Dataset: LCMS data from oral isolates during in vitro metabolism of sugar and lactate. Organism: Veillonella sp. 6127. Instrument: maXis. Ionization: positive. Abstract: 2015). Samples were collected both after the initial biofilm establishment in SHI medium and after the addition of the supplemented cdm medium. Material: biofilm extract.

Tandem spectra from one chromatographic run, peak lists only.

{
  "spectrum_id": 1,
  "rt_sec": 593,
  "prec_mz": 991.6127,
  "mz_values": [170.019, 177.909, 185.926, 226.946, 243.949, 284.905, 332.001, 337.262, 348.940, 360.212, 371.222, 373.211, 373.292, 561.054, 579.852, 616.100, 638.932, 644.023, 661.463, 664.876, 674.021, 676.886, 698.782, 729.757, 783.668, 786.115, 789.422, 799.283, 877.682, 882.044, 897.741, 911.208, 922.610, 946.728, 947.983, 991.613],
  "intensity_values": [12, 11, 12, 12, 8, 11, 9, 10, 8, 9, 9, 8, 13, 11, 12, 12, 12, 11, 10, 9, 14, 12, 11, 8, 10, 9, 12, 11, 10, 9, 8, 8, 9, 9, 8, 100]
}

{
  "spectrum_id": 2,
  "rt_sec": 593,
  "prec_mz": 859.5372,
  "mz_values": [167.066, 236.154, 255.153, 287.967, 331.226, 392.312, 467.209, 475.071, 486.815, 488.288, 490.295, 508.291, 522.596, 525.179, 546.853, 549.438, 559.508, 590.762, 593.857, 601.521, 613.770, 644.018, 647.912, 666.637, 670.249, 695.938, 711.932, 713.143, 737.827, 741.269, 768.708, 773.090, 786.126, 789.321, 856.599, 859.538],
  "intensity_values": [9, 14, 9, 8, 8, 11, 7, 8, 7, 6, 9, 7, 9, 6, 7, 8, 7, 6, 6, 9, 9, 6, 8, 6, 11, 7, 13, 7, 9, 6, 7, 8, 10, 8, 7, 100]
}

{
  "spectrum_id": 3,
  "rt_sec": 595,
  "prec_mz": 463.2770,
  "mz_values": [122.073, 135.081, 165.086, 199.094, 206.092, 238.097, 239.127, 241.018, 257.249, 265.168, 269.231, 271.152, 287.150, 303.230, 314.146, 315.180, 321.244, 342.807, 347.161, 366.932, 375.950, 389.722, 401.167, 401.933, 404.438, 419.247, 420.199, 423.456, 449.801, 452.287, 460.272, 460.762, 461.137, 461.278, 461.334, 463.275],
  "intensity_values": [2, 2, 2, 3, 3, 3, 3, 3, 3, 2, 2, 2, 2, 2, 3, 3, 2, 2, 4, 3, 3, 3, 4, 3, 4, 2, 3, 3, 3, 3, 5, 3, 2, 3, 2, 100]
}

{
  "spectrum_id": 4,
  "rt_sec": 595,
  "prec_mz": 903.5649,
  "mz_values": [266.132, 279.223, 320.182, 322.279, 353.269, 428.850, 442.877, 448.111, 458.875, 482.216, 486.311, 491.212, 555.885, 587.044, 603.748, 615.596, 626.811, 644.010, 654.138, 679.047, 679.447, 691.357, 736.989, 769.928, 789.277, 794.462, 811.261, 815.194, 823.825, 837.551, 839.863, 861.963, 868.514, 871.607, 887.170, 903.563],
  "intensity_values": [3, 4, 4, 4, 3, 3, 3, 3, 3, 3, 4, 3, 3, 4, 4, 3, 3, 5, 3, 4, 3, 4, 4, 3, 3, 4, 4, 5, 3, 3, 3, 4, 3, 3, 3, 100]
}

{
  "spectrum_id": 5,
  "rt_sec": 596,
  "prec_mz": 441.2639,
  "mz_values": [100.075, 127.062, 146.080, 177.124, 189.088, 200.928, 202.075, 219.097, 232.842, 233.067, 240.891, 257.135, 291.239, 292.133, 296.188, 300.147, 305.111, 307.281, 309.213, 311.327, 313.201, 334.166, 334.836, 354.962, 382.258, 384.152, 403.103, 416.084, 419.224, 438.250, 438.507, 438.757, 438.926, 439.260, 439.754, 441.262],
  "intensity_values": [3, 4, 4, 4, 4, 4, 4, 4, 4, 4, 4, 4, 4, 3, 3, 4, 4, 4, 4, 5, 4, 4, 4, 4, 4, 4, 4, 3, 7, 7, 3, 4, 5, 5, 4, 100]
}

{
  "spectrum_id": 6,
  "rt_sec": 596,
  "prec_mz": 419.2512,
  "mz_values": [139.056, 142.057, 164.108, 165.088, 188.918, 199.099, 214.123, 220.117, 232.101, 236.093, 236.956, 274.020, 282.279, 285.278, 305.167, 332.179, 341.206, 343.225, 351.219, 353.262, 354.269, 354.887, 365.394, 376.185, 382.156, 386.069, 386.770, 391.150, 393.191, 400.120, 409.304, 413.915, 415.939, 416.238, 417.169, 419.249],
  "intensity_values": [8, 7, 7, 7, 8, 8, 7, 8, 9, 7, 7, 7, 9, 8, 7, 9, 8, 12, 9, 8, 14, 7, 7, 7, 11, 7, 7, 10, 7, 8, 10, 8, 8, 10, 10, 100]
}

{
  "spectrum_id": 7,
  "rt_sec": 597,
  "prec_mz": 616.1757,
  "mz_values": [117.996, 121.059, 146.978, 157.075, 252.259, 265.243, 271.224, 273.223, 274.933, 284.805, 299.165, 301.137, 309.196, 313.219, 327.210, 341.236, 351.958, 379.156, 393.981, 440.911, 441.132, 444.172, 456.525, 456.865, 508.130, 514.164, 515.103, 532.478, 551.315, 555.177, 557.156, 557.247, 573.148, 605.672, 614.185, 616.177],
  "intensity_values": [17, 14, 16, 14, 15, 14, 16, 18, 15, 14, 15, 14, 18, 18, 18, 18, 14, 14, 14, 17, 17, 17, 20, 14, 16, 14, 19, 18, 15, 16, 25, 16, 17, 20, 16, 100]
}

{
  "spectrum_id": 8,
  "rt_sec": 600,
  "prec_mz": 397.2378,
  "mz_values": [100.991, 115.960, 129.055, 136.082, 145.105, 167.991, 172.120, 182.978, 183.080, 186.092, 198.126, 224.023, 236.161, 237.214, 241.110, 243.120, 246.105, 277.046, 293.945, 310.302, 311.327, 324.176, 329.078, 347.989, 349.301, 355.120, 355.191, 356.982, 357.203, 358.202, 376.965, 377.239, 394.722, 395.238, 395.736, 397.238],
  "intensity_values": [10, 10, 11, 9, 8, 8, 10, 8, 10, 9, 8, 9, 8, 8, 9, 11, 8, 8, 12, 10, 9, 9, 8, 11, 9, 9, 9, 9, 9, 9, 11, 10, 11, 9, 11, 100]
}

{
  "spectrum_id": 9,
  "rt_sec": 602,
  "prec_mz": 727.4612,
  "mz_values": [142.059, 146.981, 184.072, 218.073, 221.175, 244.126, 271.156, 287.162, 303.147, 327.229, 328.926, 381.896, 387.153, 419.185, 419.256, 420.187, 421.085, 435.200, 437.245, 447.192, 465.211, 513.175, 558.713, 572.533, 588.163, 601.314, 602.052, 609.252, 629.929, 641.357, 683.920, 685.853, 686.838, 690.436, 701.931, 727.460],
  "intensity_values": [2, 2, 1, 2, 1, 1, 3, 2, 2, 1, 2, 1, 1, 2, 1, 1, 1, 1, 1, 1, 2, 2, 2, 1, 2, 1, 1, 1, 1, 1, 2, 1, 1, 1, 1, 100]
}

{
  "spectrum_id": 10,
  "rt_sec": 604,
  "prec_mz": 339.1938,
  "mz_values": [98.104, 114.092, 134.091, 148.995, 155.001, 160.992, 169.099, 170.188, 174.183, 174.954, 179.964, 180.983, 212.236, 224.175, 228.035, 245.045, 246.161, 256.219, 257.965, 269.146, 273.905, 280.872, 299.196, 301.151, 302.219, 304.232, 315.880, 321.176, 323.201, 324.190, 324.317, 337.100, 337.239, 337.265, 337.679, 339.193],
  "intensity_values": [34, 40, 38, 48, 31, 39, 28, 43, 28, 33, 41, 50, 41, 32, 37, 33, 28, 43, 41, 34, 30, 36, 30, 42, 29, 38, 43, 29, 28, 40, 34, 31, 48, 32, 32, 100]
}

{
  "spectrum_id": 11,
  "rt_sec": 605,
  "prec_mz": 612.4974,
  "mz_values": [170.965, 179.031, 189.044, 215.129, 232.129, 276.000, 277.106, 295.192, 305.243, 308.253, 323.194, 325.204, 326.208, 327.227, 328.231, 336.316, 345.245, 349.185, 359.215, 367.081, 403.083, 430.430, 441.454, 475.157, 516.513, 527.877, 547.797, 549.144, 550.861, 551.240, 551.357, 581.862, 583.827, 590.951, 591.130, 610.375],
  "intensity_values": [8, 10, 9, 7, 10, 9, 8, 8, 8, 21, 8, 12, 8, 100, 32, 11, 16, 9, 7, 8, 11, 7, 7, 10, 9, 8, 8, 8, 9, 9, 11, 7, 9, 8, 8, 8]
}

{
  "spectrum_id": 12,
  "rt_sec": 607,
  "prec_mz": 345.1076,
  "mz_values": [100.077, 105.032, 137.131, 147.113, 156.138, 157.004, 157.141, 158.149, 158.189, 163.070, 182.157, 189.131, 192.949, 197.107, 213.236, 246.043, 253.275, 266.145, 271.191, 282.278, 294.044, 302.181, 315.141, 319.886, 321.180, 325.212, 339.675, 341.769, 342.378, 343.222, 343.376, 345.107],
  "intensity_values": [1, 1, 1, 1, 13, 1, 2, 1, 1, 1, 1, 1, 1, 1, 1, 1, 1, 1, 1, 1, 1, 1, 1, 1, 1, 1, 1, 1, 1, 3, 1, 100]
}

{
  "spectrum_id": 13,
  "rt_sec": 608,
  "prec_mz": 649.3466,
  "mz_values": [156.137, 298.948, 313.078, 315.258, 324.126, 325.212, 325.664, 326.215, 327.196, 327.228, 327.347, 328.233, 329.246, 331.221, 343.367, 345.106, 345.237, 346.108, 347.100, 351.114, 355.972, 363.119, 406.286, 425.051, 442.776, 463.251, 467.411, 487.325, 489.718, 529.374, 567.293, 583.375, 602.351, 646.394, 646.893, 647.385],
  "intensity_values": [15, 4, 5, 6, 4, 54, 5, 13, 4, 100, 5, 22, 18, 7, 4, 72, 6, 14, 5, 5, 4, 5, 5, 4, 5, 6, 4, 4, 4, 5, 5, 4, 4, 4, 5, 4]
}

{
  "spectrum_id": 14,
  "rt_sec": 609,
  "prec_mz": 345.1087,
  "mz_values": [100.074, 156.138, 157.141, 343.225, 343.370, 345.107],
  "intensity_values": [1, 15, 2, 2, 1, 100]
}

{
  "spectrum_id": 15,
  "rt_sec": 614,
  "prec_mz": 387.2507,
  "mz_values": [136.933, 156.138, 169.065, 186.951, 203.180, 214.120, 216.155, 227.061, 231.072, 255.993, 268.908, 269.150, 269.231, 282.281, 284.862, 292.960, 301.935, 306.019, 308.230, 319.167, 324.964, 327.229, 328.222, 330.943, 339.205, 344.223, 345.109, 346.094, 346.101, 348.104, 352.040, 357.212, 357.313, 378.141, 384.346, 387.250],
  "intensity_values": [11, 7, 6, 7, 11, 7, 9, 12, 7, 9, 8, 8, 12, 8, 9, 10, 7, 12, 10, 8, 10, 19, 12, 7, 10, 13, 45, 7, 10, 9, 12, 9, 9, 10, 8, 100]
}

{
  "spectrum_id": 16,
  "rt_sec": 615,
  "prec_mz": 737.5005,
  "mz_values": [132.987, 265.959, 275.158, 279.157, 299.068, 313.226, 319.018, 325.215, 364.907, 371.257, 394.945, 409.191, 425.145, 426.309, 431.207, 433.346, 434.349, 440.142, 485.117, 577.942, 595.386, 595.959, 600.754, 602.868, 639.163, 644.010, 646.414, 649.382, 671.430, 677.269, 693.017, 715.968, 730.730, 734.931, 735.439, 737.502],
  "intensity_values": [15, 12, 8, 15, 9, 9, 10, 9, 7, 11, 9, 11, 12, 10, 11, 10, 8, 10, 7, 11, 8, 7, 8, 9, 9, 14, 10, 7, 7, 8, 9, 10, 10, 10, 7, 100]
}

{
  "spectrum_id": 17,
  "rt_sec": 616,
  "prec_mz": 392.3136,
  "mz_values": [100.973, 123.996, 138.988, 193.882, 201.050, 223.928, 236.917, 237.153, 250.896, 264.983, 271.929, 285.000, 306.005, 309.966, 312.124, 325.218, 329.985, 330.296, 333.904, 335.229, 337.204, 346.946, 349.007, 351.185, 358.015, 359.434, 360.276, 369.005, 392.313],
  "intensity_values": [9, 9, 11, 10, 9, 9, 9, 9, 10, 12, 9, 11, 11, 15, 10, 17, 12, 10, 8, 9, 8, 10, 28, 12, 12, 11, 9, 13, 100]
}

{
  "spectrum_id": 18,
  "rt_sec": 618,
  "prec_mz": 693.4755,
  "mz_values": [134.088, 135.002, 184.075, 266.274, 308.178, 328.223, 335.200, 350.920, 351.306, 362.914, 375.255, 388.203, 389.239, 389.946, 392.306, 392.347, 393.306, 397.227, 442.881, 452.943, 475.309, 484.767, 516.888, 550.530, 607.819, 619.013, 628.386, 629.804, 639.531, 644.755, 648.216, 659.979, 662.420, 690.944, 691.917, 693.474],
  "intensity_values": [5, 7, 6, 5, 5, 6, 6, 8, 5, 5, 10, 6, 6, 7, 5, 5, 5, 6, 6, 5, 6, 5, 6, 6, 7, 6, 6, 10, 6, 6, 5, 6, 5, 6, 6, 100]
}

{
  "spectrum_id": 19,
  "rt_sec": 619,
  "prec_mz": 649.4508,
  "mz_values": [134.104, 135.007, 137.129, 177.124, 259.088, 265.058, 285.181, 304.955, 314.919, 319.185, 325.294, 327.233, 331.227, 331.900, 343.217, 343.721, 344.224, 345.106, 345.251, 347.276, 385.010, 406.823, 435.652, 452.278, 453.477, 477.181, 507.811, 568.237, 587.796, 590.724, 593.358, 608.339, 616.855, 647.350, 647.472, 649.451],
  "intensity_values": [7, 5, 6, 6, 6, 7, 8, 5, 6, 8, 6, 17, 5, 6, 5, 5, 6, 9, 8, 6, 6, 7, 7, 6, 9, 7, 7, 7, 6, 8, 6, 6, 8, 6, 6, 100]
}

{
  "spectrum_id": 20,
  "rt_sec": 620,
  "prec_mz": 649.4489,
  "mz_values": [158.966, 183.031, 213.120, 261.139, 278.170, 286.220, 290.930, 321.179, 327.230, 328.232, 331.273, 335.867, 341.206, 343.200, 343.227, 344.232, 345.095, 345.204, 345.242, 356.764, 358.891, 366.140, 401.893, 406.285, 407.900, 427.903, 477.986, 538.964, 545.210, 546.558, 559.339, 564.840, 616.351, 646.398, 647.360, 649.446],
  "intensity_values": [10, 15, 10, 12, 14, 11, 16, 12, 52, 19, 11, 14, 12, 15, 41, 12, 23, 12, 22, 12, 14, 14, 11, 15, 16, 16, 15, 14, 10, 10, 13, 10, 10, 10, 13, 100]
}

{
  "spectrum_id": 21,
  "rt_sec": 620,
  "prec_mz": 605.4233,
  "mz_values": [162.947, 172.114, 187.016, 194.928, 195.880, 298.243, 299.082, 301.140, 302.146, 327.227, 328.237, 329.237, 331.229, 358.808, 361.214, 395.258, 417.331, 419.729, 421.202, 431.207, 439.265, 465.434, 465.687, 506.037, 521.041, 521.909, 531.083, 537.823, 555.134, 592.980, 594.439, 602.350, 603.357, 603.541, 603.890, 605.422],
  "intensity_values": [6, 4, 7, 5, 4, 6, 5, 4, 4, 9, 10, 6, 8, 7, 6, 6, 5, 4, 4, 5, 5, 5, 4, 4, 5, 5, 5, 6, 5, 4, 4, 7, 5, 5, 7, 100]
}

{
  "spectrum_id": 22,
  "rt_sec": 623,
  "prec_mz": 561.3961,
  "mz_values": [100.927, 161.940, 197.222, 234.219, 236.963, 265.087, 286.945, 325.284, 341.118, 341.879, 372.262, 390.953, 393.227, 399.765, 403.191, 406.157, 429.865, 435.868, 444.919, 452.346, 485.683, 490.370, 492.011, 497.784, 499.980, 501.721, 502.765, 521.236, 532.276, 542.022, 546.619, 558.078, 558.135, 558.306, 559.315, 561.398],
  "intensity_values": [4, 5, 7, 6, 8, 7, 6, 8, 8, 5, 10, 5, 7, 4, 7, 8, 5, 4, 5, 4, 8, 7, 9, 5, 4, 7, 8, 5, 6, 7, 9, 4, 5, 9, 7, 100]
}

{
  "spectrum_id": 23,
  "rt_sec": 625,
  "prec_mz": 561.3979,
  "mz_values": [135.000, 158.966, 179.975, 215.077, 216.093, 220.939, 224.944, 243.092, 273.190, 276.004, 288.930, 299.209, 312.891, 317.144, 321.900, 339.180, 348.940, 384.858, 392.757, 400.864, 424.895, 425.461, 427.294, 438.878, 459.212, 459.980, 470.920, 500.336, 505.992, 506.829, 528.298, 539.948, 539.995, 544.848, 559.329, 561.396],
  "intensity_values": [8, 12, 11, 12, 10, 9, 9, 15, 10, 9, 11, 12, 10, 15, 10, 11, 8, 9, 15, 9, 12, 11, 9, 9, 8, 9, 12, 12, 11, 11, 9, 10, 15, 9, 13, 100]
}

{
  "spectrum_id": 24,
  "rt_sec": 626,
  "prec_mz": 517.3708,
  "mz_values": [132.991, 177.111, 213.114, 214.910, 226.958, 238.976, 288.035, 299.054, 312.170, 329.222, 330.227, 340.849, 343.762, 357.859, 384.819, 412.859, 415.958, 423.177, 429.209, 442.960, 452.206, 452.956, 453.273, 455.008, 456.163, 469.086, 477.733, 478.808, 483.090, 492.805, 514.276, 514.321, 515.292, 515.355, 517.367],
  "intensity_values": [8, 6, 9, 4, 6, 9, 3, 6, 7, 4, 5, 5, 6, 9, 8, 7, 3, 3, 6, 6, 6, 9, 10, 6, 7, 3, 7, 5, 7, 6, 6, 6, 6, 8, 100]
}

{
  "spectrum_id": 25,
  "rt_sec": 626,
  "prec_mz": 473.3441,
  "mz_values": [110.020, 148.020, 162.952, 171.004, 192.000, 228.959, 268.220, 290.275, 300.671, 305.010, 305.929, 306.017, 307.016, 308.021, 310.905, 313.212, 325.309, 327.225, 342.026, 343.010, 353.101, 381.002, 396.882, 404.879, 406.193, 430.240, 440.948, 450.667, 451.242, 451.525, 453.324, 457.354, 470.277, 470.788, 471.106, 473.343],
  "intensity_values": [5, 7, 7, 9, 9, 5, 6, 7, 8, 6, 9, 9, 5, 5, 7, 8, 8, 6, 4, 6, 5, 6, 9, 5, 5, 6, 7, 8, 5, 8, 5, 8, 7, 11, 7, 100]
}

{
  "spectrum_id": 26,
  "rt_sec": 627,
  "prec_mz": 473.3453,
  "mz_values": [162.942, 163.118, 168.143, 173.082, 191.997, 193.016, 200.948, 203.098, 242.119, 249.184, 253.158, 264.975, 301.907, 306.016, 307.011, 310.299, 311.297, 331.095, 350.879, 366.826, 367.199, 373.188, 378.164, 380.230, 382.951, 387.964, 402.839, 426.241, 426.290, 426.812, 426.891, 433.412, 449.991, 470.776, 471.267, 473.345],
  "intensity_values": [6, 6, 7, 6, 9, 6, 5, 6, 6, 6, 5, 5, 6, 13, 5, 5, 6, 7, 6, 5, 6, 7, 6, 5, 5, 6, 7, 7, 5, 6, 5, 5, 5, 6, 5, 100]
}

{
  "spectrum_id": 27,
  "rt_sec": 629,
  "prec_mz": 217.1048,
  "mz_values": [100.995, 128.987, 131.963, 132.008, 134.998, 143.999, 157.049, 163.115, 174.094, 177.050, 181.087, 182.948, 194.010, 194.988, 198.106, 199.995, 204.106, 205.014, 217.104],
  "intensity_values": [9, 12, 12, 10, 13, 9, 11, 15, 13, 9, 10, 13, 14, 10, 14, 13, 15, 13, 100]
}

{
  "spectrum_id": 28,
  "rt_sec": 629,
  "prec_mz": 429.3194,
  "mz_values": [136.921, 167.104, 218.940, 226.910, 231.062, 253.015, 275.131, 297.096, 311.295, 312.307, 314.982, 316.949, 325.093, 327.239, 336.159, 355.134, 359.242, 364.953, 365.162, 371.191, 386.037, 386.178, 386.225, 389.199, 390.280, 390.740, 405.055, 407.207, 409.211, 409.843, 413.194, 426.311, 427.269, 427.319, 427.376, 429.318],
  "intensity_values": [6, 7, 6, 5, 4, 5, 7, 6, 4, 5, 7, 6, 4, 7, 5, 9, 6, 6, 4, 6, 6, 5, 5, 7, 5, 4, 5, 8, 6, 6, 4, 6, 6, 7, 4, 100]
}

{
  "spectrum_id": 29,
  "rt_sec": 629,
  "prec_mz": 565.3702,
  "mz_values": [105.014, 165.985, 185.070, 215.076, 260.956, 267.100, 291.962, 312.919, 314.926, 335.408, 343.223, 419.179, 435.337, 435.756, 450.181, 466.173, 476.256, 479.981, 484.740, 490.903, 493.999, 497.216, 498.334, 501.213, 501.882, 504.073, 505.195, 522.764, 523.319, 526.269, 526.315, 541.147, 556.659, 563.323, 563.531, 565.367],
  "intensity_values": [10, 7, 9, 7, 5, 7, 7, 12, 6, 9, 7, 8, 7, 11, 6, 12, 8, 10, 8, 8, 11, 9, 8, 6, 8, 12, 6, 7, 7, 7, 10, 6, 7, 10, 8, 100]
}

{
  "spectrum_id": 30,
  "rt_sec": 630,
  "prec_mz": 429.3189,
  "mz_values": [112.075, 187.141, 232.930, 235.094, 259.931, 260.191, 270.883, 272.155, 292.299, 311.295, 312.293, 313.289, 315.229, 317.201, 329.142, 337.218, 358.179, 360.219, 360.850, 361.210, 369.307, 381.970, 384.943, 386.188, 389.201, 389.234, 391.193, 392.028, 404.150, 407.212, 408.973, 417.652, 426.323, 426.808, 427.088, 429.315],
  "intensity_values": [10, 7, 8, 11, 9, 7, 12, 10, 10, 62, 10, 8, 9, 7, 9, 8, 7, 8, 8, 10, 8, 10, 7, 8, 10, 10, 10, 10, 9, 27, 9, 7, 10, 10, 7, 100]
}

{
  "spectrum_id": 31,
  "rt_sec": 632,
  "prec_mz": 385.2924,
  "mz_values": [166.940, 173.079, 195.162, 196.951, 201.157, 253.139, 276.884, 291.939, 298.064, 301.939, 303.885, 319.228, 321.997, 322.347, 325.209, 325.887, 327.230, 330.827, 330.936, 331.208, 335.302, 339.238, 342.217, 343.239, 345.107, 345.184, 346.109, 346.250, 351.015, 353.947, 360.223, 361.021, 368.394, 379.880, 383.350, 385.292],
  "intensity_values": [6, 9, 10, 9, 8, 11, 7, 11, 7, 9, 10, 9, 9, 7, 6, 9, 14, 6, 8, 7, 7, 9, 8, 6, 9, 8, 11, 6, 12, 9, 6, 10, 6, 6, 7, 100]
}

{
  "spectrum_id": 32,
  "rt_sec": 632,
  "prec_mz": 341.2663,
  "mz_values": [123.018, 147.118, 149.141, 163.076, 168.791, 184.883, 185.135, 196.856, 215.152, 226.973, 254.255, 254.934, 255.125, 269.264, 271.148, 281.172, 286.153, 292.704, 292.871, 294.963, 295.137, 298.253, 299.161, 300.322, 310.905, 312.138, 318.066, 318.116, 323.200, 324.211, 339.196, 339.249, 339.345, 341.264],
  "intensity_values": [11, 15, 12, 19, 8, 14, 14, 9, 11, 9, 10, 10, 9, 13, 10, 7, 12, 17, 10, 10, 14, 10, 8, 10, 12, 10, 15, 10, 10, 11, 29, 15, 12, 100]
}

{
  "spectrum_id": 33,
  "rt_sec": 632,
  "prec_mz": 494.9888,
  "mz_values": [139.037, 168.939, 171.005, 172.031, 191.992, 192.057, 192.994, 193.987, 223.960, 224.962, 225.963, 226.949, 231.009, 232.016, 235.968, 257.268, 260.957, 262.977, 273.036, 274.033, 306.018, 308.015, 322.919, 365.245, 414.721, 415.885, 419.012, 433.259, 435.424, 439.174, 465.211, 486.820, 492.253, 492.306, 493.337, 494.989],
  "intensity_values": [14, 12, 14, 11, 23, 11, 14, 23, 19, 13, 11, 11, 12, 13, 14, 16, 13, 13, 11, 11, 48, 20, 14, 14, 13, 19, 13, 12, 14, 11, 11, 14, 11, 11, 21, 100]
}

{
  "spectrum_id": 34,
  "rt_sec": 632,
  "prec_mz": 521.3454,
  "mz_values": [130.027, 155.066, 156.140, 172.073, 184.069, 242.100, 243.121, 256.267, 258.109, 260.198, 268.070, 271.148, 287.144, 298.913, 324.835, 326.214, 342.207, 366.296, 367.001, 369.847, 381.193, 396.905, 424.197, 434.067, 435.872, 451.931, 456.125, 463.855, 479.288, 481.224, 484.307, 501.875, 502.354, 518.459, 519.293, 521.341],
  "intensity_values": [8, 10, 11, 11, 8, 8, 7, 8, 7, 8, 8, 10, 7, 9, 9, 8, 9, 10, 7, 8, 9, 9, 7, 8, 8, 8, 7, 8, 8, 7, 8, 8, 8, 8, 7, 100]
}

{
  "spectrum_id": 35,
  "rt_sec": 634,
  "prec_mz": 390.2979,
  "mz_values": [149.129, 156.143, 168.926, 198.039, 246.992, 261.126, 274.920, 279.819, 286.096, 304.982, 311.267, 323.194, 328.231, 330.992, 345.184, 345.857, 347.113, 348.008, 348.665, 348.999, 370.237, 371.763, 372.254, 375.155, 375.876, 380.272, 390.298],
  "intensity_values": [5, 5, 5, 7, 5, 7, 8, 5, 7, 5, 5, 5, 5, 7, 5, 6, 5, 5, 6, 5, 5, 5, 5, 6, 6, 6, 100]
}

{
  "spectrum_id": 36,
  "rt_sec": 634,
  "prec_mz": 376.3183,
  "mz_values": [145.098, 152.885, 172.114, 186.921, 204.897, 207.022, 243.881, 253.154, 271.163, 272.783, 276.963, 283.262, 289.160, 291.232, 293.946, 294.225, 298.968, 299.144, 302.156, 307.183, 309.206, 310.916, 312.912, 313.719, 316.910, 320.919, 331.215, 332.212, 334.170, 335.160, 337.028, 338.909, 343.153, 355.870, 360.321, 376.318],
  "intensity_values": [10, 8, 7, 8, 8, 6, 6, 6, 4, 6, 7, 8, 4, 5, 6, 8, 9, 7, 7, 7, 5, 7, 5, 5, 7, 5, 7, 5, 6, 6, 7, 6, 9, 5, 7, 100]
}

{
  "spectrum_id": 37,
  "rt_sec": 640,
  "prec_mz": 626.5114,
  "mz_values": [95.082, 186.959, 270.925, 298.026, 322.268, 323.187, 323.274, 324.278, 325.214, 325.283, 326.149, 326.214, 327.228, 328.232, 329.233, 332.961, 333.951, 351.954, 477.992, 521.332, 540.032, 541.004, 542.027, 542.133, 543.798, 559.026, 560.017, 622.037, 623.029, 623.104, 624.028],
  "intensity_values": [2, 2, 2, 2, 26, 2, 20, 9, 20, 3, 2, 9, 100, 31, 3, 3, 3, 2, 4, 2, 2, 3, 3, 3, 2, 5, 2, 3, 22, 2, 18]
}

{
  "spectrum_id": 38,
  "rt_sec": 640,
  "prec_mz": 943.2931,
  "mz_values": [259.928, 265.249, 294.874, 300.281, 304.916, 321.180, 322.270, 323.272, 324.283, 325.210, 325.281, 326.217, 327.221, 328.948, 343.168, 343.282, 347.914, 428.220, 464.297, 465.825, 475.348, 529.374, 532.891, 554.839, 557.396, 598.819, 642.468, 643.401, 644.010, 645.033, 647.234, 694.039, 741.665, 777.007, 850.984, 863.395],
  "intensity_values": [3, 6, 4, 5, 4, 5, 100, 16, 5, 6, 5, 6, 3, 5, 3, 3, 4, 4, 5, 3, 3, 6, 5, 3, 4, 3, 4, 3, 29, 4, 4, 3, 5, 4, 4, 4]
}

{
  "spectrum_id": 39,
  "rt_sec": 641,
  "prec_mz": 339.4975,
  "mz_values": [124.122, 142.988, 152.042, 158.096, 167.993, 168.068, 199.191, 277.182, 280.079, 281.184, 282.271, 283.275, 285.221, 287.127, 295.181, 296.198, 297.137, 300.280, 308.223, 309.230, 311.720, 312.218, 319.261, 319.331, 319.370, 319.762, 320.199, 321.742, 323.015, 326.099, 326.233, 328.264, 328.814, 329.291, 330.755, 337.108],
  "intensity_values": [11, 16, 11, 13, 11, 10, 10, 11, 10, 11, 11, 11, 10, 10, 11, 10, 14, 11, 16, 11, 11, 14, 100, 16, 10, 23, 10, 22, 11, 11, 32, 55, 10, 13, 11, 12]
}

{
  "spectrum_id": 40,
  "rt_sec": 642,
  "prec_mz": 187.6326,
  "mz_values": [96.088, 97.970, 97.990, 100.007, 100.987, 101.989, 106.907, 110.976, 118.018, 134.098, 141.959, 142.988, 149.117, 153.033, 157.117, 163.937, 179.124, 184.132, 186.125],
  "intensity_values": [33, 66, 73, 59, 39, 46, 49, 67, 57, 50, 59, 52, 76, 95, 71, 45, 100, 71, 39]
}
